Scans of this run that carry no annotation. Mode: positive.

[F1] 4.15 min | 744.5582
DOMINANT:
744.5604
MINOR:
101.0607 220.0974 221.1844 526.2733 615.4009 701.3947 726.4915 727.4029

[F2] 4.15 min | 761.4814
DOMINANT:
219.1734 761.4867
INTERMEDIATE:
726.4917 744.5679
MINOR:
133.0836 143.1487 177.1135 179.1059 184.0676 418.4001 538.3364 614.3730 617.4135 618.4148 632.3302 726.5190 744.4680 759.1135

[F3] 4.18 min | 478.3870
DOMINANT:
88.1131 478.3840
MINOR:
88.0807 281.0477

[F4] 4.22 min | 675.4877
DOMINANT:
675.4941
INTERMEDIATE:
610.9078 666.9590
MINOR:
57.0707 89.0614 211.1261 546.3431

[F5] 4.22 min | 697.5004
DOMINANT:
697.5023
INTERMEDIATE:
688.9952
MINOR:
87.0417 89.0607 121.0637 133.0851 163.0992 177.1092 576.8740 632.9241 637.2988

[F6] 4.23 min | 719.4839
DOMINANT:
719.4823
MINOR:
57.0723 100.1130 101.1132 121.0637 161.0896 165.0861 165.0970 249.0959 277.2126 620.4355

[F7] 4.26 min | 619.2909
DOMINANT:
619.2910
MINOR:
57.0734 89.0645 133.0889 184.0715 361.1609 463.1653 531.3388 563.2523 589.2849

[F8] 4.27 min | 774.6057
DOMINANT:
756.5534
INTERMEDIATE:
184.0724
MINOR:
133.0849 177.1123 221.1440 275.2366 277.2174 491.2721 603.3947 615.4997 645.4526 756.4946 756.6159 757.4858 757.5730

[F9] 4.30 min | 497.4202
DOMINANT:
227.1238 255.1284 256.1275
INTERMEDIATE:
73.0299 165.0916 228.1339 255.1166 367.2510 368.2417
MINOR:
57.0715 58.0784 74.0319 113.1304 122.0646 139.0702

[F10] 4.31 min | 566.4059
DOMINANT:
211.1659
INTERMEDIATE:
88.0790 233.1867

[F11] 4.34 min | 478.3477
DOMINANT:
88.1128 478.3494
MINOR:
88.0837

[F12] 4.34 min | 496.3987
DOMINANT:
496.4011
INTERMEDIATE:
255.1231
MINOR:
57.0741 73.0323 121.0684 165.0948 227.1242 367.2611 414.2755

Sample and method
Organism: Rattus norvegicus
Study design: Rats selectively bred for low (LCR) or high (HCR) running capacity were sampled at rest or after 10 minutes of exercise. Mitochondria isolated from gastrocnemius muscle were profiled by lipidomics-style LC-MS. The design compares exercise versus rest and the two lines.
Strain: low capacity runner (LCR)
Material: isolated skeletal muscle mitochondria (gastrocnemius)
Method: positive mode
Treatment: rest (no exercise)
Project: Metabolomics Workbench ST000671 - GNPS - LCR/HCR rat mitochondrial study
Repository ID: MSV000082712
